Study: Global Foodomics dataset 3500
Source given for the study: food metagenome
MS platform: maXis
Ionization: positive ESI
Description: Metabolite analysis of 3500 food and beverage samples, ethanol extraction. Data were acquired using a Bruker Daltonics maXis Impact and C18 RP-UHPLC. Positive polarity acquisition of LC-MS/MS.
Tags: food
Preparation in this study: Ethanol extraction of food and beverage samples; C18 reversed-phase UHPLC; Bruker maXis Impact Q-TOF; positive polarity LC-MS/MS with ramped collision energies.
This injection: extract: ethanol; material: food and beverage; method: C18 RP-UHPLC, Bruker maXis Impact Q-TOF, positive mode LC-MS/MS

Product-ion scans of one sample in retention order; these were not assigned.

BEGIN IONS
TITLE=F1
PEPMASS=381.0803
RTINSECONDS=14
203.0504 52
217.0686 76
219.0294 46
379.1206 864
381.0777 999
END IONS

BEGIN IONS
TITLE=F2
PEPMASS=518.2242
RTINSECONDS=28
85.0290 13
91.0395 26
109.0300 166
110.0354 11
121.0302 69
127.0412 80
145.0519 55
163.0609 55
165.0560 999
166.0596 132
177.0792 12
195.0884 85
224.1296 33
518.2238 167
END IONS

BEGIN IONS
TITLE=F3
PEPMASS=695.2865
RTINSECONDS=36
130.0510 32
136.0766 171
137.0791 20
165.0557 227
166.0579 26
182.0825 642
183.0863 79
202.0887 23
248.0938 70
265.1164 13
294.0965 108
311.1251 999
312.1283 146
313.1348 24
END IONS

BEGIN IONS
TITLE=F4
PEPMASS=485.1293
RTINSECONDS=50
84.0821 66
129.1029 274
191.0344 135
219.0208 56
246.1791 132
317.0843 504
318.0880 54
387.1929 60
485.1266 999
END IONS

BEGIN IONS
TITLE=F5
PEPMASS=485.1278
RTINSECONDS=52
84.0842 74
115.0401 61
129.1056 276
147.0475 55
246.1807 57
270.1987 55
317.0838 497
485.1272 999
END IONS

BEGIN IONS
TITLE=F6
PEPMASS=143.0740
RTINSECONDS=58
89.0412 96
90.0466 42
91.0567 190
103.0562 55
115.0557 999
116.0571 128
117.0611 331
118.0666 118
127.0577 47
128.0536 85
130.0657 25
140.0501 42
141.0595 99
143.0738 832
END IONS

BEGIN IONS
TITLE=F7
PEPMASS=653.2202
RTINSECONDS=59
132.0826 16
144.0816 17
146.0617 80
159.0932 25
188.0722 999
189.0756 148
190.0787 16
205.0990 349
206.1017 55
261.0552 19
430.1057 10
447.1319 29
END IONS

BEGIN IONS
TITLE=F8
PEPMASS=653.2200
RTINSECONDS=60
144.0818 24
146.0614 72
159.0944 28
170.0618 10
188.0719 999
189.0754 133
205.0985 345
206.1008 47
447.1375 17
END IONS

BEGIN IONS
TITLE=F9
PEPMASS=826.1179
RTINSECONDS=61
146.0620 15
188.0720 265
189.0754 35
205.0986 125
206.1020 18
540.0072 14
622.0286 999
623.0337 147
624.0348 25
END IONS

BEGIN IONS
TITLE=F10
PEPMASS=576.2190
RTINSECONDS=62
146.0606 98
159.0922 32
174.0556 29
188.0724 999
189.0739 150
192.0673 305
193.0695 43
205.0986 282
261.0601 36
373.0503 28
END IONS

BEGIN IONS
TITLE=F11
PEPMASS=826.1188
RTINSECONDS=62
188.0723 285
189.0752 32
205.0986 150
206.1015 19
540.0088 16
622.0287 999
623.0318 151
624.0345 21
END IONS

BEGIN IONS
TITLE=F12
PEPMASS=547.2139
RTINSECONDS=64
144.0826 46
146.0612 128
188.0712 999
189.0762 120
205.0980 239
268.1174 36
327.1145 31
365.2173 79
367.2363 99
368.2296 28
545.2837 37
END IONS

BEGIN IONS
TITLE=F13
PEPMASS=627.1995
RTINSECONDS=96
120.0825 70
166.0867 57
222.0451 118
240.0554 110
295.1308 108
333.0778 400
334.0804 62
351.0883 999
352.0873 162
369.0974 100
498.1541 104
624.0349 286
625.0397 69
627.1970 131
END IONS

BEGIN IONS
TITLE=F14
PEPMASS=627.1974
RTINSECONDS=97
166.0865 89
222.0471 108
240.0551 86
295.1288 91
305.0800 70
333.0793 406
334.0649 61
351.0866 999
352.0873 205
369.0977 94
498.1561 83
624.0347 419
625.0349 67
627.2007 158
END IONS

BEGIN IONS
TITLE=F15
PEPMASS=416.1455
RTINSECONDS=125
103.0413 334
127.0398 739
145.0516 473
173.0134 80
196.0654 93
205.0747 121
275.1115 474
291.0846 109
309.0919 208
317.1128 104
357.1532 999
359.1314 396
401.1385 90
414.1762 203
END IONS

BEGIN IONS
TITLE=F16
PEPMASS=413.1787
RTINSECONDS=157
133.1010 47
136.0625 132
162.0440 71
196.0716 46
203.0533 573
233.1177 188
413.1801 999
END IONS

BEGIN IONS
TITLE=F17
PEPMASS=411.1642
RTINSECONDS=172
133.1007 54
203.0566 185
231.1015 90
411.1620 999
END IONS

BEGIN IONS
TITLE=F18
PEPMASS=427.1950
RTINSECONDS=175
203.0540 25
219.0129 33
247.1332 112
253.0375 24
283.0862 21
287.0558 128
325.0056 24
343.0197 22
353.1552 72
361.0240 57
379.0338 25
409.1904 26
427.1943 999
END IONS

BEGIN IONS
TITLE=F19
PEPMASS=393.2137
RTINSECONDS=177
86.0988 145
91.0554 52
120.0829 999
121.0891 89
131.0856 56
133.1037 465
147.1217 53
175.1111 47
193.1242 169
194.1217 50
201.1241 41
233.1653 199
261.1592 35
END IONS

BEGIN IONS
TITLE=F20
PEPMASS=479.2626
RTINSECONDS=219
108.0846 73
136.0760 196
138.0922 175
148.0767 92
154.0874 292
162.0565 999
166.0887 450
269.1312 154
271.2071 90
273.1255 111
297.1256 311
298.1278 72
315.1344 620
316.1406 116
END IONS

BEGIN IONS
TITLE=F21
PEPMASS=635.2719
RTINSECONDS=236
146.0612 49
259.1068 130
260.1091 22
271.1430 29
273.1249 23
299.1407 251
300.1430 59
301.1186 665
302.1232 103
319.1294 999
320.1334 181
337.1412 181
338.1447 47
340.1517 20
END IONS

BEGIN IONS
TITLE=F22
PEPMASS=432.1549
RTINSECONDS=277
123.0461 110
137.0613 999
138.0642 91
147.0425 44
161.0622 129
163.0365 26
177.0565 32
271.0986 356
END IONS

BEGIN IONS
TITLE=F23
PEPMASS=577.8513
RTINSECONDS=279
70.0675 117
183.1513 999
184.1556 257
203.1056 116
211.1468 293
249.1599 93
253.1663 68
277.1526 87
285.0772 255
374.2030 91
416.2273 105
472.7832 285
473.2845 116
571.3501 125
END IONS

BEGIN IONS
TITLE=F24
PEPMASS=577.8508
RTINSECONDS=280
183.1503 999
184.1535 87
203.1041 137
211.1445 219
228.1729 60
249.1618 61
277.1567 59
285.0753 68
374.2112 100
416.2315 110
433.2519 60
472.7864 260
473.2826 132
571.3510 61
END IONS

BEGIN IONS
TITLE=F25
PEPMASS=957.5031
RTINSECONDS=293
129.0577 64
141.0215 57
147.0650 79
159.0314 66
205.1607 56
397.3110 93
419.3313 129
437.3407 599
438.3454 191
455.3524 999
456.3568 299
457.3562 58
613.3693 147
614.3776 66
END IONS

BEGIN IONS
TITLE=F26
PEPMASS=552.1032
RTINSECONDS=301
184.0717 64
285.0770 332
286.0797 54
307.0582 999
308.0610 104
341.0372 63
359.0457 74
377.0594 53
469.1141 181
511.1228 140
END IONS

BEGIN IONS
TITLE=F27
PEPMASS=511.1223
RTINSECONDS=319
127.0372 42
205.0721 48
285.0769 816
286.0796 255
307.0597 498
308.0637 76
323.0266 68
324.0239 53
341.0320 93
359.0457 318
360.0462 94
377.0553 301
383.0453 44
511.1221 999
END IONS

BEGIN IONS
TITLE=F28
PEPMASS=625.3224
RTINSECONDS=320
127.0407 14
145.0519 14
331.9555 15
393.9716 37
413.9765 20
415.9724 18
455.9869 21
475.9935 29
477.9907 53
540.0067 128
541.0102 26
558.0183 43
622.0287 999
623.0314 250
END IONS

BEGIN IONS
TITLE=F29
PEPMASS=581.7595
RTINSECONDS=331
127.0416 137
187.1484 105
219.0204 77
231.1740 76
261.0303 233
262.0319 83
279.0390 351
335.0301 141
407.0882 75
425.0964 322
437.3386 170
481.0874 999
482.0913 192
570.2512 159
END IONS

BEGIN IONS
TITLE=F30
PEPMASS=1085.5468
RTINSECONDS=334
127.0401 362
145.0511 212
403.3370 192
421.3477 999
422.3529 273
437.3430 215
439.3578 332
563.3738 199
565.3889 303
566.3924 178
581.3853 927
582.3899 418
583.3951 241
599.3953 370
END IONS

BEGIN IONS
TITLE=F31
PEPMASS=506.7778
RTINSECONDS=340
163.1514 114
175.1510 101
184.0768 202
219.0210 146
261.0292 349
279.0389 662
335.0303 226
407.0903 117
421.3473 167
425.0965 371
481.0881 999
482.0927 121
499.2413 377
499.7419 117
END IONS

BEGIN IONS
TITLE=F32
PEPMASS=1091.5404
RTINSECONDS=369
127.0400 29
147.0666 20
331.1052 29
423.3657 33
445.1401 16
507.1321 280
508.1346 31
509.1233 18
1089.5256 778
1091.5378 999
END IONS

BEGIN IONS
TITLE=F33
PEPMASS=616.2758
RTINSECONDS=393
155.0121 88
176.9935 86
203.0548 61
265.0100 280
283.0198 536
337.2751 999
338.2788 215
357.0578 90
377.2684 71
439.2239 404
440.2260 98
457.2338 267
473.1993 180
474.2008 64
END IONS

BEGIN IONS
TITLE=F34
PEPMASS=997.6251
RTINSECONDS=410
104.1085 65
184.0749 133
502.3309 38
503.3312 13
520.3405 999
521.3440 275
522.3467 56
END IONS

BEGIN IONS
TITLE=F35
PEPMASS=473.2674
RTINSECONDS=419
136.9323 135
195.0056 116
290.9360 124
308.9457 264
313.2744 539
314.2796 135
364.9741 136
415.2239 117
431.1888 123
433.2346 999
434.2383 128
449.2005 458
450.2007 119
467.2118 171
END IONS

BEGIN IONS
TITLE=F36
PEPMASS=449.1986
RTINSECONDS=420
98.9875 45
136.9328 286
154.9437 165
155.0118 58
172.9532 119
190.9599 79
192.9569 78
210.9718 155
228.9810 168
246.9882 64
282.2819 365
313.2749 999
431.1878 82
449.1967 308
END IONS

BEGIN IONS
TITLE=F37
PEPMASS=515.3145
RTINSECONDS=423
86.0990 46
104.1088 397
146.9834 167
180.9598 24
184.0744 134
240.1012 24
313.2752 235
314.2789 29
415.2257 23
459.2489 999
460.2526 135
478.3317 103
485.7771 24
515.3144 43
END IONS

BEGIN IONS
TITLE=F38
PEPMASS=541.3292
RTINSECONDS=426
86.0986 97
104.1084 191
146.9832 937
184.0745 72
212.0536 68
240.1004 250
339.2908 999
340.2949 153
372.1885 86
475.2139 63
485.2645 624
486.2707 129
504.2794 47
541.3301 137
END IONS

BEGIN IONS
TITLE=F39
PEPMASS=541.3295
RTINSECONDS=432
86.0985 57
104.1089 473
146.9832 161
184.0753 64
339.2911 236
340.2944 41
475.2149 77
485.2652 999
486.2685 172
504.2795 38
504.3461 144
505.3500 43
511.7939 57
541.3300 101
END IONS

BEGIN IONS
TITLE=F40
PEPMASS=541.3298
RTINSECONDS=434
86.0988 56
104.1086 388
146.9831 154
184.0758 53
339.2900 193
340.2955 38
475.2149 55
485.2647 999
486.2680 159
504.3458 127
505.3474 43
511.7914 44
539.3195 45
541.3301 85
END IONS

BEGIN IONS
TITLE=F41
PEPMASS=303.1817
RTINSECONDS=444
119.0015 70
121.0149 783
122.0158 115
137.0101 999
139.0107 75
139.0252 77
153.0052 823
155.0184 391
171.0146 627
172.0139 71
203.0926 120
219.0861 90
221.1039 151
222.1072 66
END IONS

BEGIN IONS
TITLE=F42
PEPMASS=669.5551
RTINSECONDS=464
184.0749 338
185.0770 11
346.2730 999
347.2765 246
348.2775 16
373.2344 12
375.2537 11
END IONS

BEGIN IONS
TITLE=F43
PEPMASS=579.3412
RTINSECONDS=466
188.0691 72
272.0868 34
317.1100 98
337.2083 32
414.2643 47
415.2672 40
432.2718 448
433.2771 87
576.4144 41
577.3487 26
579.3401 999
END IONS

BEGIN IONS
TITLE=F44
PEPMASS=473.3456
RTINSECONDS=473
166.0835 21
184.0682 34
471.3793 24
473.3470 999
END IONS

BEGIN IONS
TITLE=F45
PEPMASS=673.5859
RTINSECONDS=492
86.0991 10
125.0015 13
184.0746 601
185.0783 23
347.2579 20
348.2884 999
349.2923 232
350.2947 23
END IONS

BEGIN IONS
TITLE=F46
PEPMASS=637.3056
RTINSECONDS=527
147.1180 86
239.0487 44
337.0252 309
338.0276 43
393.0877 384
394.0913 81
469.1187 59
525.1808 363
526.1854 110
581.2428 999
582.2471 357
583.2487 62
635.4509 54
637.3064 351
END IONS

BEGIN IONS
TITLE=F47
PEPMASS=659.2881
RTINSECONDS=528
234.2258 17
492.3514 17
656.4219 14
659.2887 999
END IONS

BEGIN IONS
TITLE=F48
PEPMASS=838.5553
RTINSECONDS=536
184.0740 357
575.4964 69
653.4762 145
654.4794 66
655.4919 999
656.4926 414
657.5024 141
657.5849 57
777.4681 81
779.4829 754
780.4860 353
781.4958 89
836.5360 96
838.5555 682
END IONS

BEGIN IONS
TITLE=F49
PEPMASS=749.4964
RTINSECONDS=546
184.0746 626
269.1763 91
275.2017 269
341.3043 172
349.2372 95
535.4363 999
536.4404 389
575.4683 283
576.4673 109
589.4854 97
615.4971 559
616.5013 249
633.5095 215
634.5096 104
END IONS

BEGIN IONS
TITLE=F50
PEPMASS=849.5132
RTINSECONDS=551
184.0745 405
277.2176 335
283.0207 352
313.2766 178
573.4865 378
574.4933 113
585.4887 480
586.4890 579
587.4962 187
589.4830 999
590.4872 422
591.5001 954
592.5042 355
593.5145 242
END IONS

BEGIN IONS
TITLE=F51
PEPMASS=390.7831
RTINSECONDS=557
86.0983 61
105.0720 37
119.0882 44
125.0010 145
135.1154 40
157.1021 39
184.0746 999
185.0794 86
211.1501 44
331.0847 37
359.0751 137
389.1208 98
END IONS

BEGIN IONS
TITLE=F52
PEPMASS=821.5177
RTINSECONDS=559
184.0745 292
239.2386 126
245.2270 56
263.2381 130
313.2750 435
314.2785 98
337.2746 239
338.2772 60
539.2890 150
561.4888 999
562.4913 435
563.2889 59
563.4951 81
575.5035 120
END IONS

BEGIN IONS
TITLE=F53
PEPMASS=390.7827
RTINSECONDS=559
83.0888 28
86.0980 83
119.0881 28
125.0009 101
131.0859 46
145.1012 41
147.1182 33
149.1375 27
157.1027 37
184.0748 999
185.0785 91
331.0880 44
359.0741 77
389.1270 36
END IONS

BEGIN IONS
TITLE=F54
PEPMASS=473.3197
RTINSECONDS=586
145.1024 25
147.1192 21
151.0754 17
173.1322 18
249.0682 209
305.1299 519
306.1349 131
307.1398 16
361.1939 999
362.1975 233
363.2010 22
417.2559 185
418.2596 48
471.3455 47
END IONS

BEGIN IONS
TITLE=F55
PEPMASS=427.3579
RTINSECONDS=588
81.0724 63
83.0876 116
95.0878 87
133.1051 67
137.1358 56
147.1210 61
149.1317 110
161.1339 60
175.1150 57
184.0772 70
213.1715 59
409.3482 132
410.3525 89
427.3587 999
END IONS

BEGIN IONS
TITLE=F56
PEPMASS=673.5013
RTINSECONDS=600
142.1223 7
156.1380 10
184.0749 19
200.1667 7
261.2246 8
317.2475 6
335.2180 11
337.2351 111
338.2408 23
393.2636 33
394.2642 9
573.4872 12
671.4845 97
673.5016 999
END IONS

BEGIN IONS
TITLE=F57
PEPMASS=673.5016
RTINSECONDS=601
184.0747 19
261.2231 7
335.2212 9
337.2350 82
337.2727 17
338.2401 16
393.2623 34
394.2636 7
543.4015 5
573.4903 12
670.4754 7
671.4853 113
673.5010 999
END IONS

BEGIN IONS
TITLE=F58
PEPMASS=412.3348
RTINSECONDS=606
123.0823 40
150.0683 140
151.0763 999
152.0807 139
164.0837 26
165.0922 33
177.0915 33
189.0925 55
191.1072 168
192.1107 24
203.1080 46
205.1248 45
217.1226 25
412.3357 94
END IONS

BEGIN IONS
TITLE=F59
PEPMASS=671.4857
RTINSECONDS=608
184.0738 19
261.2235 20
317.2104 14
319.2211 34
320.2370 14
335.2219 53
337.2721 15
375.2509 30
391.2473 25
533.4569 28
573.4893 20
608.5200 16
669.4714 283
671.4844 999
END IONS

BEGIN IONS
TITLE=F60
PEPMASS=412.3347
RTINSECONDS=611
150.0690 324
151.0759 999
152.0824 174
165.0902 55
177.0912 52
189.0924 330
190.0972 74
191.1079 226
203.1079 195
205.1233 109
206.1304 75
218.1317 53
231.1400 102
412.3383 104
END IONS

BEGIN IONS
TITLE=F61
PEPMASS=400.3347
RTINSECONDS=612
109.1022 51
121.0669 59
136.0531 332
137.0612 999
138.0679 350
149.0984 57
150.0675 150
161.0615 80
163.0770 70
177.0923 761
178.0949 83
189.0939 57
191.1085 51
400.3361 400
END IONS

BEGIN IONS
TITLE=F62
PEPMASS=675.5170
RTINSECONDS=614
184.0746 19
335.2225 15
337.2352 61
338.2398 26
339.2921 15
340.2929 6
393.2649 24
671.4864 8
672.4890 64
673.5021 211
675.5161 999
END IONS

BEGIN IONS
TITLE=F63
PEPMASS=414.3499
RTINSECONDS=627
122.0742 26
123.0818 36
150.0688 165
151.0765 999
152.0816 125
163.1127 14
164.0845 21
165.0924 45
175.0763 15
177.0921 50
191.1081 205
192.1120 24
205.1237 57
414.3501 206
END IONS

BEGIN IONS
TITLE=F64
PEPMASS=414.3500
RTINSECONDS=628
122.0747 25
123.0815 34
150.0686 166
151.0765 999
152.0815 146
163.1137 16
164.0842 24
165.0920 39
177.0926 62
191.1080 191
192.1111 26
205.1235 52
219.1393 14
414.3505 181
END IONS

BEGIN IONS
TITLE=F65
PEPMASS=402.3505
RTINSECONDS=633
108.0590 45
136.0533 311
137.0608 999
138.0681 403
139.0718 43
149.0613 50
149.0970 62
150.0683 131
151.0754 39
163.0768 96
177.0922 696
178.0959 93
191.1093 76
402.3498 465
END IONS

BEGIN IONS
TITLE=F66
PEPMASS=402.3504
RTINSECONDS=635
108.0588 35
121.0663 47
136.0531 323
137.0609 999
138.0680 396
149.0611 45
149.0972 45
150.0688 130
151.0756 35
163.0767 125
177.0923 693
178.0963 100
191.1079 71
402.3502 409
END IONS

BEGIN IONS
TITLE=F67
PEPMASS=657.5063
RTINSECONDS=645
319.2250 50
339.2903 15
375.2519 28
655.4908 999
657.5062 981
END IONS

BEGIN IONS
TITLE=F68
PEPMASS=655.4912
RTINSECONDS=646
319.2258 30
320.2288 7
339.2908 10
375.2509 14
655.4911 999
END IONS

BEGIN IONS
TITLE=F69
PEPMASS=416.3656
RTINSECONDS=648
122.0735 22
123.0819 40
135.0815 18
137.0610 15
150.0685 182
151.0765 999
152.0810 148
163.0760 18
164.0839 27
177.0923 83
191.1082 185
192.1116 26
205.1228 32
416.3654 211
END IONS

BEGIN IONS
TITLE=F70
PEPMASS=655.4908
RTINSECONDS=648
319.2250 63
320.2290 14
337.2743 18
375.2514 24
376.2568 6
615.4981 13
655.4903 999
END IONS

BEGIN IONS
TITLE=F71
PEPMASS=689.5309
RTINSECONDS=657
211.2073 37
254.2496 89
277.2145 28
285.2420 36
306.2833 34
308.2973 51
351.2504 189
352.2576 29
407.2798 100
547.4736 577
548.4764 172
549.4786 45
687.5201 95
689.5312 999
END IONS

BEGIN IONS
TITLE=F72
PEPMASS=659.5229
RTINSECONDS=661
248.2011 46
319.2262 32
321.2416 54
322.2473 12
339.2909 21
375.2532 15
377.2698 30
656.4926 80
657.5059 999
659.5220 621
END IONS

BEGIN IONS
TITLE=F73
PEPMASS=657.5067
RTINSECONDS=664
319.2244 18
321.2412 12
337.2741 6
339.2899 7
375.2511 7
377.2670 6
655.4892 10
657.5066 999
END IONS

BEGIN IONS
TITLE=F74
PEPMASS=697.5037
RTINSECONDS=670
123.1193 101
261.2221 157
279.2310 87
282.2808 67
306.2807 73
319.2281 195
335.2612 88
339.2926 155
353.2660 75
597.4887 478
598.4897 204
637.4778 99
638.4820 67
697.4992 999
END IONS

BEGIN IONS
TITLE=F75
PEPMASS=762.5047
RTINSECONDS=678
120.9675 384
145.9984 70
164.0095 999
439.2233 82
457.2325 136
459.2467 91
599.5040 582
600.5078 233
621.4841 812
622.4906 414
719.4625 499
720.4656 250
721.4677 89
762.5040 871
END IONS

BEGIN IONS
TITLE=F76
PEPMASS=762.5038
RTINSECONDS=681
120.9674 437
145.9993 83
164.0099 999
263.2385 79
439.2221 150
457.2355 206
459.2500 124
599.5031 525
600.5076 224
621.4864 849
622.4886 415
719.4623 519
720.4659 309
762.5045 823
END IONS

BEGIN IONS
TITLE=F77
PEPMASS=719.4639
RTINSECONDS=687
120.9673 180
263.2356 103
282.2798 310
306.2806 295
307.2817 82
439.2238 71
575.4965 64
599.5043 817
600.5070 352
601.5074 62
621.4855 999
622.4896 460
623.4905 71
719.4625 553
END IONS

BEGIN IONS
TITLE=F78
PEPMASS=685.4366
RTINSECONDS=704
685.4357 999
685.5327 17
END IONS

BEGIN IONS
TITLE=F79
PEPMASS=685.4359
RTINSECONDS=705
685.4357 999
END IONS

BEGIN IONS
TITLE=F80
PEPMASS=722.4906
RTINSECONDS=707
439.2040 158
495.2659 848
496.2700 262
551.3288 999
552.3317 388
599.5037 142
607.3906 989
608.3939 441
621.4837 187
622.4891 87
663.4528 709
664.4561 385
685.4357 926
686.4384 270
END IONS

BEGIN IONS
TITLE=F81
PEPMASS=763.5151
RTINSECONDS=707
101.0727 999
120.9675 348
164.0092 835
439.2231 95
457.2338 212
459.2498 143
599.5035 543
600.5098 184
621.4865 796
622.4893 226
623.4922 68
719.4605 465
720.4693 154
763.5083 273
END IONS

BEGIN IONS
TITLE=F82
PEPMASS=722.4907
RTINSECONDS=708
495.2668 703
496.2711 237
551.3290 730
552.3329 290
599.5040 251
607.3918 709
608.3951 319
621.4854 284
622.4877 128
663.4537 471
664.4575 253
685.4353 999
686.4401 303
719.4648 135
END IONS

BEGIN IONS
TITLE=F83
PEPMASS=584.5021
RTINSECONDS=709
303.2284 14
306.2795 195
307.2690 18
308.2960 367
309.2959 23
324.2920 37
326.3078 121
328.2637 12
584.5016 999
END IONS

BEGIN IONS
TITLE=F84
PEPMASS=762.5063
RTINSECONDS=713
120.9675 552
164.0093 999
439.2218 172
457.2339 465
459.2495 382
460.2514 94
599.5040 541
600.5088 251
621.4850 835
622.4895 420
661.4252 92
719.4612 513
720.4662 230
762.5049 742
END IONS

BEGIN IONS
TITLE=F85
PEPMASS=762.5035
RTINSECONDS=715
120.9677 490
164.0092 999
263.2380 116
439.2209 154
457.2340 410
458.2360 99
459.2477 548
599.5052 611
600.5047 176
621.4849 864
622.4897 349
719.4644 395
720.4677 224
762.5040 687
END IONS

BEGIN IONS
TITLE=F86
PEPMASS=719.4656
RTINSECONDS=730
95.0887 57
120.9668 207
121.1019 70
137.1322 71
263.2395 154
282.2795 122
306.2814 105
439.2273 105
575.4941 90
599.5021 768
600.5054 395
621.4866 999
622.4902 418
719.4596 553
END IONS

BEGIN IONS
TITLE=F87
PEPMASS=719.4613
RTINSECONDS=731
120.9680 224
263.2374 103
282.2801 55
306.2819 36
439.2212 76
457.2339 41
575.4941 52
599.5030 794
600.5079 373
601.5105 52
621.4861 999
622.4882 452
623.4944 87
719.4633 548
END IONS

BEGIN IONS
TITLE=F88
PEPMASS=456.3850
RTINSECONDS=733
190.0879 249
191.0950 50
456.3841 999
END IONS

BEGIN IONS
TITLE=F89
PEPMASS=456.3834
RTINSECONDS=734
187.0446 28
190.0876 161
191.0919 48
456.3842 999
END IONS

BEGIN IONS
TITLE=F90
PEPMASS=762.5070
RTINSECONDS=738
120.9670 345
164.0097 999
439.2220 161
457.2319 541
459.2493 837
599.4995 508
600.5054 266
621.4874 882
622.4913 404
661.4265 370
663.4329 185
719.4643 419
720.4553 175
762.5029 733
END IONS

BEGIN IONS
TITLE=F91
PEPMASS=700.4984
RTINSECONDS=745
95.0876 91
123.1196 76
155.0108 63
245.2283 56
263.2388 151
265.2523 109
337.2747 116
339.2898 99
577.5120 80
599.5010 248
600.5092 120
601.5186 999
602.5233 390
603.5267 112
END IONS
